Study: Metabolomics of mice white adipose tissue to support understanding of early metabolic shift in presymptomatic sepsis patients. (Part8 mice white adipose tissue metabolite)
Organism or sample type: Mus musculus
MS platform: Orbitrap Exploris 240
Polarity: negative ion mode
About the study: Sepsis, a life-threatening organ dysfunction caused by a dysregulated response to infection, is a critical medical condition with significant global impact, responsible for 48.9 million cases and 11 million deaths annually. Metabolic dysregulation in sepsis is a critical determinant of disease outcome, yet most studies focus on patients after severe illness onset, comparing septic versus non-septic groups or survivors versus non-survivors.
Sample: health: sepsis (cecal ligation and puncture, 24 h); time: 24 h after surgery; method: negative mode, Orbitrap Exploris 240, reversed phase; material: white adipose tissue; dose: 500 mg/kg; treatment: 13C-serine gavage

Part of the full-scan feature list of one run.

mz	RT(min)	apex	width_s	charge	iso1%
255.936	4.27	3.3e4	4	-	-
426.892	4.27	3.2e4	3	-	-
279.954	4.29	8.5e4	3	-	-
234.956	4.29	6.6e4	3	-	-
397.889	4.29	3.4e4	3	-	-
274.973	4.29	3.2e4	3	-	-
325.959	4.29	2.9e4	3	-	-
526.817	4.29	2.9e4	5	-	-
117.019	4.31	1.1e5	3	-	-
234.928	4.31	7.7e4	5	-	-
261.942	4.31	4.2e4	3	-	-
251.913	4.31	3.1e4	4	-	-
241.884	4.32	3.5e4	4	-	-
253.965	4.38	3.8e4	16	-	-
324.989	4.41	7.1e4	3	-	-
180.067	4.41	6.8e4	3	-	-
350.937	4.41	5.5e4	3	-	-
325.997	4.41	5.1e4	3	-	-
360.966	4.41	4.1e4	3	-	-
352.934	4.41	3.2e4	3	-	-
611.718	4.44	4.2e4	16	-	-
133.907	4.45	1.2e5	13	-	-
240.872	4.45	6.0e4	32	-	-
171.879	4.45	4.0e4	18	-	-
283.856	4.46	6.8e4	17	-	-
285.853	4.46	4.6e4	11	-	-
228.846	4.49	7.4e4	8	-	-
191.020	4.50	5.1e4	19	-	-
227.905	4.52	1.7e5	3	-	-
136.863	4.52	1.4e5	15	-	-
247.962	4.52	1.3e5	3	-	-
103.040	4.52	1.0e5	4	-	-
229.902	4.52	1.0e5	3	-	-
239.931	4.52	5.5e4	3	-	-
98.907	4.52	4.7e4	14	-	-
159.869	4.52	4.5e4	15	-	-
193.944	4.52	3.1e4	3	-	-
316.801	4.53	5.4e4	5	-	-
116.928	4.56	1.5e5	4	-	-
271.931	4.56	3.1e4	3	-	-
250.922	4.57	1.4e5	4	-	-
296.957	4.57	1.2e5	3	-	-
313.959	4.57	9.9e4	3	-	-
265.019	4.57	8.7e4	3	-	-
286.928	4.57	5.8e4	3	-	-
276.899	4.57	4.3e4	4	-	-
403.904	4.61	1.1e5	3	-	-
405.901	4.61	1.0e5	3	-	-
342.987	4.61	9.8e4	3	-	-
371.921	4.61	7.9e4	3	-	-
359.031	4.61	7.7e4	2	-	-
133.907	4.66	9.8e4	10	-	-
199.805	4.66	4.4e4	26	-	-
217.871	4.66	2.8e4	13	-	-
336.060	4.67	1.1e5	2	-	-
271.059	4.71	8.4e4	3	-	-
136.863	4.73	1.4e5	57	-	-
159.869	4.73	7.2e4	7	-	-
161.045	4.73	4.5e4	7	-	-
298.835	4.73	3.1e4	25	-	-
599.717	4.73	3.0e4	55	-	-
316.801	4.74	5.8e4	25	-	-
318.798	4.74	3.3e4	22	-	-
204.897	4.75	3.4e4	12	-	-
334.838	4.75	3.4e4	10	-	-
292.167	4.76	3.7e4	3	-	-
255.822	4.78	9.7e4	72	-	-
187.861	4.79	1.4e5	12	-	-
183.848	4.79	1.2e5	11	-	-
185.845	4.79	7.4e4	13	-	-
141.868	4.79	4.4e4	25	-	-
137.036	4.79	3.5e4	18	-	-
240.855	4.80	4.7e4	19	-	-
461.910	4.81	1.1e5	2	-	-
436.969	4.81	9.5e4	3	-	-
481.967	4.81	5.3e4	2	-	-
471.938	4.81	4.8e4	3	-	-
125.899	4.86	4.8e4	15	-	-
235.944	4.86	4.6e4	6	-	-
225.916	4.86	3.6e4	4	-	-
384.098	4.87	9.2e4	3	-	-
165.844	4.87	7.1e4	26	-	-
246.965	4.88	4.2e4	86	-	-
259.816	4.88	3.3e4	44	-	-
133.907	4.89	9.3e4	11	-	-
283.856	4.89	6.9e4	19	-	-
216.870	4.89	3.4e4	26	-	-
197.808	4.90	9.4e4	25	-	-
230.843	4.92	5.6e4	26	-	-
257.819	4.93	1.0e5	73	-	-
195.811	4.93	8.2e4	26	-	-
237.933	4.96	5.4e4	25	-	-
148.879	4.98	1.0e5	26	-	-
338.859	4.98	1.0e5	46	-	-
201.889	4.98	8.6e4	15	-	-
157.899	4.98	4.6e4	14	-	-
279.906	4.98	4.4e4	15	-	-
203.844	4.98	3.3e4	12	-	-
179.981	4.98	3.2e4	89	-	-
201.124	5.01	9.8e4	3	-	-
